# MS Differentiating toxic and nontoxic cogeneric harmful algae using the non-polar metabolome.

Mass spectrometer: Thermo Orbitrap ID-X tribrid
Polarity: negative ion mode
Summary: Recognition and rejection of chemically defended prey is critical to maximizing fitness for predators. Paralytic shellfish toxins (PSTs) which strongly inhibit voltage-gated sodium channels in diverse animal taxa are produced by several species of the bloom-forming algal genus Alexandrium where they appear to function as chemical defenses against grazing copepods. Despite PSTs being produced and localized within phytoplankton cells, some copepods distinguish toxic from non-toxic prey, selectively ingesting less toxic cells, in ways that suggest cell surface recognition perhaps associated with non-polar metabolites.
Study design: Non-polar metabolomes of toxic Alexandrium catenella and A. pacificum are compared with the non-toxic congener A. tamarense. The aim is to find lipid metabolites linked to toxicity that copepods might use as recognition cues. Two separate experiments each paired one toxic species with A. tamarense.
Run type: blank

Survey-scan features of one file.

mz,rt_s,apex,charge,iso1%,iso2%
681.016,467,5.8e4,-,-,-
453.018,467,5.6e4,-,-,-
485.025,467,5.3e4,-,-,-
420.992,467,4.6e4,-,-,-
771.065,467,4.4e4,-,-,-
659.071,467,4.3e4,-,-,-
643.020,467,4.1e4,-,-,-
657.888,468,4.2e4,-,-,-
319.002,469,5.2e4,-,-,-
777.036,469,4.4e4,-,-,-
537.902,469,4.3e4,-,-,-
351.008,470,6.8e4,-,-,-
397.889,470,4.9e4,-,-,-
805.031,470,4.5e4,-,-,-
570.837,470,4.4e4,-,-,-
629.060,470,4.2e4,-,-,-
529.011,470,5.8e4,-,-,-
553.013,470,4.6e4,-,-,-
545.043,470,4.5e4,-,-,-
403.021,471,4.0e4,-,-,-
362.988,471,4.4e4,-,-,-
719.014,471,4.3e4,-,-,-
421.011,471,4.0e4,-,-,-
295.001,472,7.1e4,-,-,-
216.990,472,5.7e4,-,-,-
563.015,473,4.4e4,-,-,-
918.807,474,5.3e4,-,-,-
599.033,474,5.1e4,-,-,-
815.033,474,4.8e4,-,-,-
427.021,474,4.4e4,-,-,-
429.037,474,4.1e4,-,-,-
605.004,474,6.0e4,-,-,-
609.017,475,5.3e4,-,-,-
331.002,475,4.7e4,-,-,-
389.005,475,5.4e4,-,-,-
615.027,475,4.1e4,-,-,-
351.008,476,6.2e4,-,-,-
344.997,476,5.5e4,-,-,-
383.014,476,5.2e4,-,-,-
595.038,476,4.5e4,-,-,-
908.778,476,4.1e4,-,-,-
356.998,476,6.5e4,-,-,-
394.995,476,5.4e4,-,-,-
809.042,476,4.6e4,-,-,-
541.031,476,4.4e4,-,-,-
354.999,476,4.4e4,-,-,-
319.001,477,4.8e4,-,-,-
218.989,478,6.8e4,-,-,-
488.999,478,4.6e4,-,-,-
549.038,478,4.0e4,-,-,-
617.004,478,4.0e4,-,-,-
633.018,479,4.5e4,-,-,-
331.002,479,4.1e4,-,-,-
202.994,479,4.1e4,-,-,-
339.008,480,6.0e4,-,-,-
377.004,480,5.8e4,-,-,-
312.992,480,5.5e4,-,-,-
709.048,480,4.7e4,-,-,-
392.999,480,4.6e4,-,-,-
507.009,481,4.5e4,-,-,-
641.024,481,4.3e4,-,-,-
657.075,481,4.1e4,-,-,-
477.018,481,4.0e4,-,-,-
321.017,482,4.4e4,-,-,-
547.002,482,4.6e4,-,-,-
307.002,483,5.2e4,-,-,-
671.034,483,4.2e4,-,-,-
783.027,483,4.0e4,-,-,-
447.008,484,7.4e4,-,-,-
182.989,484,4.6e4,-,-,-
383.014,484,5.0e4,-,-,-
706.812,484,4.0e4,-,-,-
439.002,485,4.5e4,-,-,-
698.873,485,4.4e4,-,-,-
657.018,485,4.1e4,-,-,-
356.998,485,7.1e4,-,-,-
784.828,485,4.5e4,-,-,-
319.001,486,6.2e4,-,-,-
757.049,486,5.1e4,-,-,-
860.848,486,9.1e4,-,-,-
625.049,486,5.2e4,-,-,-
497.005,486,4.9e4,-,-,-
485.024,486,4.5e4,-,-,-
751.020,486,4.4e4,-,-,-
452.998,487,8.7e4,-,-,-
850.819,487,8.1e4,-,-,-
368.999,487,7.7e4,-,-,-
351.008,487,7.5e4,-,-,-
587.013,487,7.4e4,-,-,-
336.993,487,6.8e4,-,-,-
339.007,487,6.6e4,-,-,-
928.835,487,5.8e4,-,-,-
765.036,487,5.6e4,-,-,-
772.802,487,5.5e4,-,-,-
727.059,487,5.1e4,-,-,-
585.017,487,4.8e4,-,-,-
213.015,487,4.3e4,-,-,-
555.007,487,9.8e4,-,-,-
515.016,487,8.2e4,-,-,-
254.987,487,7.6e4,-,-,-
